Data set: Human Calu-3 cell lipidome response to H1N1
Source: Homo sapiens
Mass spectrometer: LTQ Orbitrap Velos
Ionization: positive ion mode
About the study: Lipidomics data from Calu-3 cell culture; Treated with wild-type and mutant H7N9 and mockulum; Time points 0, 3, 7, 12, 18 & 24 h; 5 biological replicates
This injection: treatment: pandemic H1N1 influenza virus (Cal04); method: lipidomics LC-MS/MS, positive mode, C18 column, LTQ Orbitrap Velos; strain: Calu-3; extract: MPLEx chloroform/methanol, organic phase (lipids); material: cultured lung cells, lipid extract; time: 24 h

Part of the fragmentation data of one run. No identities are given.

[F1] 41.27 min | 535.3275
- (367.142;117)
- (423.204;1000)
- (479.265;230)

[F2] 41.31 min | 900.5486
- (362.102;90)
- (636.577;114)
- (640.589;147)
- (683.535;99)
- (693.766;77)
- (715.701;405)
- (738.715;104)
- (763.461;137)
- (780.554;393)
- (813.619;75)
- (815.425;1000)
- (816.135;201)
- (840.416;91)
- (842.489;93)
- (881.972;102)
- (882.686;346)
- (883.337;70)
- (884.712;82)

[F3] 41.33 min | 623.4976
- (183.998;123)
- (185.050;34)
- (242.242;29)
- (269.229;55)
- (272.291;45)
- (319.315;44)
- (336.190;56)
- (337.230;1000)
- (339.327;155)
- (433.181;34)
- (435.222;29)
- (510.403;96)
- (511.262;110)
- (565.284;43)
- (566.352;91)
- (567.261;562)
- (568.000;36)
- (605.470;114)

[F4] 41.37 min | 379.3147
- (156.147;117)
- (209.123;73)
- (261.080;91)
- (291.196;76)
- (293.138;78)
- (294.173;105)
- (318.750;124)
- (319.358;150)
- (321.038;223)
- (327.303;77)
- (335.164;93)
- (337.389;98)
- (343.251;223)
- (344.400;112)
- (349.665;152)
- (361.279;1000)
- (362.197;504)
- (370.693;344)

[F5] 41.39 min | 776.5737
- (184.015;791)
- (184.975;52)
- (522.409;32)
- (591.660;94)
- (678.581;66)
- (689.438;26)
- (737.306;25)
- (758.557;1000)
- (759.411;92)

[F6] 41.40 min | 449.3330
- (109.075;334)
- (120.957;207)
- (148.951;256)
- (160.128;236)
- (215.220;227)
- (255.002;272)
- (319.816;269)
- (337.019;529)
- (353.272;224)
- (393.081;1000)
- (409.783;931)

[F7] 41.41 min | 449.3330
- (151.184;36)
- (254.222;51)
- (267.032;37)
- (271.329;67)
- (319.208;45)
- (337.141;35)
- (344.229;84)
- (363.992;131)
- (389.379;93)
- (391.223;35)
- (393.197;1000)
- (403.202;40)
- (404.863;58)
- (407.242;50)
- (431.303;948)
- (432.163;185)
- (433.151;72)
- (440.392;74)

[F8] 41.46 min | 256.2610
- (129.957;31)
- (135.077;58)
- (158.196;62)
- (172.202;45)
- (196.131;189)
- (197.179;92)
- (198.157;74)
- (211.184;85)
- (212.026;66)
- (214.021;188)
- (214.925;61)
- (220.214;267)
- (221.232;89)
- (222.107;54)
- (227.968;226)
- (236.898;56)
- (238.209;1000)
- (239.126;745)

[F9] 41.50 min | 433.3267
- (98.983;1000)
- (149.022;27)
- (208.951;190)
- (210.947;274)
- (212.944;28)
- (320.916;59)
- (322.912;30)

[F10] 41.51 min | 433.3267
- (127.118;55)
- (141.134;48)
- (208.898;73)
- (210.914;84)
- (275.077;73)
- (289.166;63)
- (293.173;118)
- (307.175;50)
- (318.957;132)
- (320.870;1000)
- (321.720;32)
- (322.845;731)
- (415.246;41)

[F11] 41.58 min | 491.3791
- (261.091;190)
- (275.195;129)
- (341.089;140)
- (356.015;111)
- (364.213;105)
- (405.922;111)
- (417.201;147)
- (431.111;517)
- (431.990;243)
- (433.159;224)
- (445.368;133)
- (447.345;241)
- (455.257;242)
- (456.493;199)
- (473.394;1000)
- (474.314;709)
- (480.180;181)
- (482.811;192)

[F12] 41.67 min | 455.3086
- (263.301;79)
- (283.126;102)
- (309.291;121)
- (315.213;661)
- (327.396;100)
- (329.192;404)
- (366.957;116)
- (371.138;119)
- (393.396;102)
- (395.122;584)
- (396.367;87)
- (397.298;248)
- (411.444;89)
- (413.223;92)
- (427.402;95)
- (437.273;1000)
- (438.255;302)
- (445.811;177)

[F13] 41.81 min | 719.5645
- (183.994;1000)
- (220.185;22)
- (463.304;108)
- (484.258;36)
- (518.536;25)
- (524.353;31)
- (578.495;33)
- (621.575;33)
- (646.301;27)
- (659.336;27)
- (701.568;954)
- (702.468;138)
- (710.771;41)

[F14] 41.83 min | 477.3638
- (263.735;81)
- (275.307;117)
- (301.097;83)
- (305.350;91)
- (327.187;103)
- (341.258;125)
- (357.150;107)
- (393.009;159)
- (417.118;191)
- (419.478;148)
- (434.384;147)
- (436.228;127)
- (441.364;109)
- (442.286;108)
- (446.821;126)
- (459.438;983)
- (460.368;1000)
- (468.956;111)

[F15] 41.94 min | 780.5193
- (124.999;21)
- (146.980;128)
- (184.071;1000)
- (185.074;58)
- (186.076;55)
- (575.487;34)
- (576.697;20)
- (597.478;589)
- (639.494;37)
- (720.394;31)
- (721.469;377)
- (752.418;25)

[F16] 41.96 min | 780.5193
- (184.072;88)
- (562.283;53)
- (597.571;102)
- (602.380;35)
- (639.425;75)
- (682.591;34)
- (684.474;41)
- (695.435;31)
- (708.862;26)
- (719.326;33)
- (720.545;82)
- (721.474;1000)
- (723.337;28)
- (724.446;62)
- (729.493;28)
- (752.533;60)
- (762.616;93)
- (763.327;39)

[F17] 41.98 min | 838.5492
- (208.002;187)
- (402.146;443)
- (509.176;196)
- (556.268;248)
- (620.346;654)
- (631.751;216)
- (653.627;863)
- (655.474;601)
- (679.462;169)
- (735.330;167)
- (740.718;385)
- (751.444;333)
- (753.353;217)
- (758.529;874)
- (779.626;1000)
- (782.532;632)
- (820.933;282)
- (824.260;174)

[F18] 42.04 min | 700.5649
- (184.020;110)
- (520.586;169)
- (538.019;34)
- (538.632;58)
- (602.493;32)
- (615.530;153)
- (640.426;31)
- (641.477;68)
- (642.839;21)
- (659.017;35)
- (678.836;35)
- (682.585;1000)
- (683.370;34)
- (700.561;91)

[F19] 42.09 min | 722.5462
- (133.085;5)
- (184.071;136)
- (185.075;16)
- (722.545;1000)

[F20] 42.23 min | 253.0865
- (59.070;243)
- (127.120;27)
- (137.066;29)
- (151.074;37)
- (165.153;33)
- (169.011;95)
- (175.030;69)
- (176.981;91)
- (179.186;26)
- (192.950;429)
- (194.986;1000)
- (197.222;49)
- (207.067;72)
- (210.049;37)
- (210.971;697)
- (217.204;212)
- (235.083;932)
- (236.086;35)

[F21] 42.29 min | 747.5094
- (183.993;1000)
- (185.049;90)
- (339.345;37)
- (547.393;30)
- (548.393;23)
- (606.598;101)
- (616.527;21)
- (649.739;63)
- (688.527;22)
- (689.463;37)
- (716.734;27)
- (729.429;142)
- (730.490;126)
- (738.258;27)

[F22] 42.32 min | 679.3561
- (104.036;47)
- (124.999;60)
- (133.085;92)
- (167.126;52)
- (169.891;52)
- (184.071;1000)
- (185.074;243)
- (186.076;94)
- (189.080;67)
- (211.867;50)
- (301.352;51)
- (301.898;52)
- (317.130;49)
- (319.336;52)
- (560.448;51)
- (668.556;48)
- (669.448;51)

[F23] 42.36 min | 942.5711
- (452.460;281)
- (513.463;268)
- (585.199;329)
- (586.124;304)
- (756.528;299)
- (770.340;274)
- (783.608;315)
- (824.418;493)
- (827.611;260)
- (855.874;623)
- (857.559;760)
- (862.624;344)
- (880.391;389)
- (884.414;288)
- (900.458;522)
- (924.072;376)
- (924.716;892)
- (925.693;1000)

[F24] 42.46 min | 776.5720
- (184.017;1000)
- (512.399;21)
- (614.582;27)
- (758.626;131)
- (776.570;113)

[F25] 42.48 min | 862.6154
- (520.612;285)
- (522.609;77)
- (524.288;85)
- (603.131;85)
- (655.772;80)
- (677.649;239)
- (678.880;117)
- (679.511;103)
- (682.841;91)
- (742.645;89)
- (747.682;79)
- (775.509;227)
- (776.175;68)
- (777.522;75)
- (803.694;107)
- (808.229;74)
- (844.741;1000)
- (845.915;155)

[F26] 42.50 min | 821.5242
- (115.991;56)
- (120.964;101)
- (145.023;55)
- (171.113;64)
- (184.071;1000)
- (185.074;74)
- (293.224;99)
- (311.232;182)
- (339.285;863)
- (385.269;132)
- (403.279;59)
- (483.243;72)
- (638.469;63)
- (650.392;76)
- (723.515;64)
- (734.510;155)
- (751.624;57)
- (752.529;58)

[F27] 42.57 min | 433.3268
- (98.983;1000)
- (112.105;21)
- (149.022;385)
- (208.950;133)
- (210.948;183)

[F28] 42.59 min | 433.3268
- (99.062;73)
- (127.041;332)
- (141.142;325)
- (149.017;35)
- (208.875;77)
- (210.911;98)
- (275.040;437)
- (288.233;51)
- (289.190;319)
- (293.138;218)
- (307.198;188)
- (318.848;76)
- (320.848;1000)
- (321.902;37)
- (322.875;726)
- (377.052;20)
- (415.367;29)
- (416.242;25)

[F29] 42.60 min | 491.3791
- (219.174;70)
- (252.303;145)
- (253.312;92)
- (347.253;61)
- (394.461;68)
- (398.263;74)
- (402.183;79)
- (417.333;62)
- (428.238;62)
- (431.389;190)
- (433.374;187)
- (445.464;127)
- (446.864;71)
- (473.518;1000)
- (474.396;430)
- (475.199;81)
- (482.360;162)
- (482.982;66)

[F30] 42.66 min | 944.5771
- (542.243;79)
- (588.164;95)
- (615.114;62)
- (721.374;32)
- (782.694;45)
- (798.860;47)
- (824.592;1000)
- (825.579;101)
- (841.625;37)
- (846.808;45)
- (857.582;146)
- (859.449;72)
- (881.242;46)
- (884.550;38)
- (887.068;72)
- (926.627;299)
- (927.564;166)
- (936.599;46)

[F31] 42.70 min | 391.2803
- (113.046;283)
- (148.956;776)
- (166.926;217)
- (251.035;31)
- (260.997;246)
- (277.990;21)
- (279.102;1000)
- (373.231;60)

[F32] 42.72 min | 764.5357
- (184.044;154)
- (267.217;40)
- (328.221;32)
- (375.336;32)
- (484.205;33)
- (579.479;92)
- (581.422;35)
- (621.533;35)
- (623.492;1000)
- (666.653;57)
- (703.394;27)
- (704.772;40)
- (706.480;50)
- (721.561;30)
- (729.643;46)
- (746.640;388)
- (747.499;87)
- (764.532;125)

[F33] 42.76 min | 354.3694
- (103.040;973)
- (165.131;99)
- (175.139;1000)
- (199.198;50)
- (211.016;69)
- (240.285;50)
- (266.208;45)
- (267.012;260)
- (268.247;51)
- (279.330;64)
- (283.111;49)
- (284.324;182)
- (296.256;53)
- (310.102;319)
- (334.196;44)
- (336.211;485)
- (337.197;877)
- (339.251;46)

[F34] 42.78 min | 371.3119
- (111.048;44)
- (128.971;281)
- (147.010;233)
- (195.033;68)
- (241.092;276)
- (259.149;1000)
- (295.076;30)
- (311.012;40)
- (328.957;297)
- (330.072;26)
- (353.152;108)
- (354.353;47)
- (355.094;594)

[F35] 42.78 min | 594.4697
- (104.106;1000)
- (105.109;281)
- (106.110;22)
- (124.999;23)
- (184.071;147)
- (185.075;36)
- (186.075;21)
- (594.469;767)

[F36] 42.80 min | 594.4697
- (184.011;129)
- (292.780;77)
- (371.257;91)
- (392.390;64)
- (463.210;74)
- (506.160;86)
- (533.438;215)
- (534.371;139)
- (535.140;192)
- (536.491;83)
- (549.646;65)
- (563.970;72)
- (566.386;77)
- (575.443;468)
- (576.544;958)
- (577.365;1000)
- (578.163;72)
- (585.986;177)

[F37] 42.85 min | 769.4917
- (120.965;825)
- (146.979;43)
- (184.071;742)
- (185.075;76)
- (195.000;128)
- (311.255;953)
- (313.270;236)
- (333.236;144)
- (337.270;188)
- (339.285;1000)
- (359.252;62)
- (361.268;103)
- (431.211;873)
- (433.228;131)
- (457.227;151)
- (459.243;706)
- (465.233;24)
- (710.514;41)

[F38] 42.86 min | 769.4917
- (184.111;34)
- (311.335;54)
- (339.329;72)
- (361.328;22)
- (431.199;943)
- (433.213;165)
- (457.265;261)
- (459.335;1000)
- (709.723;35)
- (710.558;120)
- (751.507;148)
- (752.526;29)

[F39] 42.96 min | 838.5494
- (370.280;98)
- (493.601;107)
- (620.419;363)
- (631.754;153)
- (644.426;127)
- (653.676;253)
- (720.463;94)
- (740.628;172)
- (751.417;182)
- (756.830;101)
- (758.540;186)
- (778.633;304)
- (779.581;1000)
- (780.635;155)
- (781.493;80)
- (807.187;121)
- (820.761;306)
- (821.644;97)

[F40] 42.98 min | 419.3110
- (127.055;283)
- (148.943;344)
- (273.944;30)
- (275.095;1000)
- (293.165;243)
- (401.263;73)
- (402.293;26)

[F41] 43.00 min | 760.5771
- (183.958;1000)
- (280.967;30)
- (283.095;47)
- (431.086;38)
- (496.523;39)
- (504.329;26)
- (505.206;48)
- (522.385;72)
- (575.474;35)
- (601.618;89)
- (619.507;665)
- (663.339;59)
- (702.611;24)
- (717.493;25)
- (725.479;24)
- (729.931;24)
- (742.595;770)
- (743.482;55)

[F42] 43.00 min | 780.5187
- (146.980;179)
- (184.071;1000)
- (185.076;44)
- (207.996;69)
- (216.024;29)
- (345.810;30)
- (426.979;31)
- (460.501;33)
- (461.528;32)
- (562.242;54)
- (575.494;73)
- (597.479;253)
- (620.287;30)
- (639.478;79)
- (720.393;52)
- (721.467;111)
- (721.678;31)
- (752.410;43)

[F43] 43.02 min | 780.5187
- (208.027;65)
- (538.464;47)
- (562.381;87)
- (587.945;89)
- (595.532;46)
- (597.669;121)
- (633.569;34)
- (639.854;82)
- (657.472;44)
- (668.137;47)
- (693.760;72)
- (702.376;39)
- (720.529;177)
- (721.433;1000)
- (724.543;131)
- (737.492;84)
- (752.554;94)
- (762.725;282)

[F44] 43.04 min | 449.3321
- (96.857;202)
- (148.954;212)
- (192.113;517)
- (193.116;308)
- (243.875;192)
- (271.869;204)
- (286.328;190)
- (287.133;232)
- (298.278;863)
- (329.240;1000)
- (337.851;199)
- (365.977;203)
- (402.814;264)
- (405.211;245)
- (415.265;200)
- (419.349;205)

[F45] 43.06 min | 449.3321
- (242.936;83)
- (249.273;70)
- (276.190;70)
- (298.179;121)
- (329.318;571)
- (351.324;81)
- (364.207;96)
- (369.003;95)
- (385.128;75)
- (391.313;122)
- (393.040;764)
- (393.662;231)
- (404.330;167)
- (407.472;145)
- (413.168;283)
- (428.107;108)
- (431.293;1000)
- (432.383;101)

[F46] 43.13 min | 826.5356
- (183.991;503)
- (490.316;441)
- (544.337;228)
- (606.378;348)
- (641.647;226)
- (643.878;127)
- (660.617;100)
- (685.944;116)
- (705.794;99)
- (725.682;115)
- (739.542;323)
- (741.693;257)
- (766.893;260)
- (767.630;771)
- (768.607;184)
- (775.329;132)
- (783.637;130)
- (808.592;1000)

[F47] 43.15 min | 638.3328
- (184.067;22)
- (311.384;71)
- (525.259;29)
- (526.250;33)
- (578.361;43)
- (581.334;104)
- (582.281;1000)
- (619.967;53)
- (620.591;87)
- (621.499;261)
- (622.682;37)

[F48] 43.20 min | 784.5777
- (183.985;427)
- (301.195;30)
- (479.381;34)
- (488.130;51)
- (539.359;29)
- (552.497;33)
- (565.335;68)
- (566.468;112)
- (601.486;71)
- (614.514;49)
- (643.615;104)
- (703.325;31)
- (724.515;92)
- (725.594;1000)
- (739.700;39)
- (741.557;36)
- (766.577;597)
- (767.692;188)

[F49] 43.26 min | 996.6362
- (492.460;235)
- (606.461;37)
- (641.397;33)
- (654.521;44)
- (679.481;41)
- (704.867;41)
- (792.501;35)
- (816.638;58)
- (834.507;117)
- (853.392;72)
- (890.400;35)
- (911.509;113)
- (933.515;42)
- (937.095;55)
- (938.143;77)
- (969.473;48)
- (978.616;1000)
- (986.980;43)

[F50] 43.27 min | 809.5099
- (124.998;39)
- (146.980;174)
- (155.934;32)
- (181.080;33)
- (184.071;1000)
- (185.074;87)
- (302.149;29)
- (355.868;34)
- (372.149;42)
- (541.418;104)
- (590.319;42)
- (591.315;90)
- (626.509;140)
- (646.579;29)
- (665.401;49)
- (668.244;33)
- (734.718;33)
- (766.453;37)

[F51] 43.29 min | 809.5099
- (184.078;171)
- (372.327;137)
- (453.136;190)
- (460.362;134)
- (539.623;129)
- (542.629;210)
- (590.503;435)
- (591.370;485)
- (624.405;186)
- (657.481;130)
- (711.604;195)
- (724.598;1000)
- (734.906;130)
- (749.917;279)
- (750.638;800)
- (767.510;144)
- (791.587;190)
- (792.567;367)

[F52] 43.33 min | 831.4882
- (264.978;22)
- (282.931;1000)
- (549.511;307)
- (571.520;281)
- (575.461;30)
- (589.533;78)
- (772.722;27)
- (813.620;24)
- (831.499;58)

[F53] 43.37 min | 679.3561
- (183.993;90)
- (371.186;81)
- (423.376;105)
- (495.171;71)
- (561.475;210)
- (582.467;72)
- (589.713;78)
- (619.251;167)
- (621.187;180)
- (622.250;88)
- (623.356;78)
- (643.570;145)
- (647.471;175)
- (652.873;98)
- (657.053;93)
- (660.702;165)
- (661.448;488)
- (662.540;1000)

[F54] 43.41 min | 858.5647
- (184.097;282)
- (498.425;78)
- (522.329;77)
- (598.472;74)
- (651.658;90)
- (673.536;370)
- (755.334;103)
- (771.521;363)
- (773.531;81)
- (785.763;75)
- (793.989;114)
- (798.557;115)
- (799.429;181)
- (800.326;98)
- (801.230;111)
- (839.377;69)
- (840.527;549)
- (858.558;1000)

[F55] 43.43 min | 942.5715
- (573.401;83)
- (700.416;85)
- (802.680;113)
- (822.646;1000)
- (823.757;108)
- (855.810;100)
- (857.535;322)
- (866.931;75)
- (882.557;82)
- (883.327;191)
- (886.375;77)
- (904.493;80)
- (906.885;73)
- (915.548;286)
- (921.743;102)
- (924.416;208)
- (925.332;191)
- (934.456;123)

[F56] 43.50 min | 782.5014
- (146.980;69)
- (184.071;406)
- (219.172;1000)
- (260.161;490)
- (303.167;223)
- (346.172;347)
- (577.510;24)
- (599.493;72)
- (641.500;21)
- (723.476;26)

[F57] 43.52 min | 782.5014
- (184.037;55)
- (219.048;89)
- (244.146;24)
- (260.140;415)
- (303.159;105)
- (346.178;516)
- (563.416;59)
- (564.325;1000)
- (599.560;58)
- (641.726;31)
- (684.660;46)
- (722.712;22)
- (723.513;450)
- (740.474;21)
- (764.597;73)

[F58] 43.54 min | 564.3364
- (104.106;21)
- (219.172;1000)
- (260.162;314)
- (346.172;229)

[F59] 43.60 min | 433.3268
- (85.092;205)
- (127.062;505)
- (141.059;568)
- (148.985;77)
- (208.926;80)
- (211.025;91)
- (275.072;965)
- (289.114;889)
- (293.181;204)
- (307.174;209)
- (319.065;125)
- (320.916;1000)
- (321.907;67)
- (322.866;581)
- (323.952;34)
- (377.157;21)
- (415.380;33)
- (416.345;62)

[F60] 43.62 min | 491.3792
- (287.191;84)
- (305.176;63)
- (330.331;59)
- (406.467;125)
- (430.963;80)
- (433.386;148)
- (445.328;79)
- (446.450;177)
- (447.474;93)
- (449.174;59)
- (452.951;91)
- (455.366;67)
- (456.351;79)
- (459.252;73)
- (473.400;1000)
- (474.364;391)
- (482.419;76)
- (483.027;68)

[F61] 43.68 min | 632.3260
- (312.993;156)
- (363.687;215)
- (523.890;225)
- (527.229;305)
- (530.826;216)
- (544.275;190)
- (545.392;823)
- (547.376;163)
- (562.187;458)
- (572.269;244)
- (576.388;609)
- (590.109;171)
- (591.142;168)
- (596.229;420)
- (597.305;228)
- (613.937;608)
- (614.591;1000)
- (615.469;730)

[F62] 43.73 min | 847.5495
- (97.043;66)
- (97.063;85)
- (184.071;500)
- (190.227;67)
- (205.156;324)
- (219.171;1000)
- (280.969;158)
- (298.988;367)
- (311.253;129)
- (313.269;196)
- (479.424;65)
- (517.181;114)
- (549.475;145)
- (552.334;150)
- (664.496;78)
- (703.411;173)
- (769.560;70)
- (784.025;65)

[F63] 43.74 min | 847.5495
- (219.072;245)
- (280.904;164)
- (299.000;779)
- (517.115;424)
- (519.349;141)
- (524.351;171)
- (535.284;119)
- (552.395;771)
- (662.575;180)
- (703.431;243)
- (730.612;125)
- (760.739;220)
- (770.468;1000)
- (787.384;139)
- (788.622;237)
- (798.690;250)
- (812.646;179)
- (829.675;341)

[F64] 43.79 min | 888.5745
- (267.021;220)
- (768.805;235)
- (772.628;397)
- (786.651;189)
- (790.755;310)
- (798.632;190)
- (801.582;1000)
- (814.401;203)
- (818.605;233)
- (825.541;351)
- (828.595;404)
- (829.694;235)
- (830.555;276)
- (832.770;184)
- (856.542;391)
- (869.665;239)
- (870.712;679)
- (872.538;260)

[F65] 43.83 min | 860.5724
- (184.073;188)
- (503.238;207)
- (505.378;222)
- (521.278;311)
- (522.161;361)
- (675.644;1000)
- (697.851;278)
- (699.604;188)
- (740.606;293)
- (762.694;224)
- (773.605;364)
- (786.899;425)
- (800.555;324)
- (801.648;581)
- (805.432;296)
- (842.331;657)
- (843.357;515)
- (850.649;189)

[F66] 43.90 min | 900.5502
- (108.023;44)
- (184.071;1000)
- (240.252;49)
- (323.214;47)
- (336.228;51)
- (422.681;47)
- (425.937;55)
- (463.211;53)
- (497.400;47)
- (527.796;53)
- (723.043;50)
- (809.621;44)
- (815.469;65)
- (830.589;43)

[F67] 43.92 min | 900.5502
- (541.596;330)
- (544.979;265)
- (640.698;241)
- (715.751;1000)
- (724.566;207)
- (727.122;192)
- (737.603;208)
- (780.691;293)
- (796.925;270)
- (813.649;329)
- (815.565;656)
- (841.483;559)
- (842.522;631)
- (856.779;206)
- (864.512;212)
- (882.619;966)
- (883.523;714)
- (887.306;215)

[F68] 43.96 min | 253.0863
- (59.060;295)
- (125.045;28)
- (133.108;25)
- (141.003;33)
- (151.063;32)
- (153.112;32)
- (168.995;51)
- (175.061;43)
- (176.919;29)
- (193.005;205)
- (194.989;959)
- (197.227;54)
- (207.239;89)
- (211.048;583)
- (217.243;218)
- (221.062;43)
- (225.271;29)
- (235.156;1000)

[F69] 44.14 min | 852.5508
- (149.160;35)
- (184.071;1000)
- (240.172;39)
- (241.116;35)
- (286.988;103)
- (363.232;41)
- (409.404;36)
- (416.177;68)
- (420.141;34)
- (506.691;39)
- (584.849;31)
- (590.910;35)
- (606.526;37)
- (634.340;84)
- (765.433;111)
- (793.604;57)

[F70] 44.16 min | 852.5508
- (184.044;138)
- (287.009;773)
- (416.303;142)
- (497.293;167)
- (634.487;499)
- (667.716;246)
- (729.531;149)
- (750.011;114)
- (754.699;149)
- (764.424;261)
- (765.478;141)
- (772.545;150)
- (778.458;175)
- (792.598;485)
- (793.573;1000)
- (794.405;120)
- (796.507;130)
- (834.822;404)

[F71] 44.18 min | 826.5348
- (184.030;322)
- (470.132;48)
- (508.408;71)
- (606.507;215)
- (632.397;110)
- (641.724;224)
- (646.551;1000)
- (662.557;65)
- (707.859;49)
- (739.399;126)
- (752.519;63)
- (767.467;440)
- (768.524;49)
- (782.631;73)
- (790.601;311)
- (808.593;476)
- (809.537;82)
- (810.446;165)

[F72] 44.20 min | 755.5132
- (337.274;441)
- (339.297;202)
- (527.632;32)
- (569.382;74)
- (571.617;38)
- (572.647;32)
- (583.506;68)
- (601.608;78)
- (614.802;48)
- (657.682;42)
- (663.496;276)
- (681.577;413)
- (695.535;107)
- (696.607;111)
- (697.500;62)
- (712.566;40)
- (737.545;1000)
- (738.406;36)

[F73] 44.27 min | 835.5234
- (184.071;1000)
- (185.075;146)
- (185.913;54)
- (207.996;98)
- (283.018;72)
- (343.161;138)
- (381.304;65)
- (459.736;72)
- (475.193;118)
- (479.184;213)
- (652.589;136)
- (732.206;80)
- (748.484;811)
- (761.434;65)

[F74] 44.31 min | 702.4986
- (184.022;1000)
- (220.126;21)
- (260.208;21)
- (306.135;95)
- (364.300;35)
- (484.230;302)
- (503.388;92)
- (524.358;93)
- (643.330;166)
- (644.426;21)
- (684.614;51)
- (685.659;87)
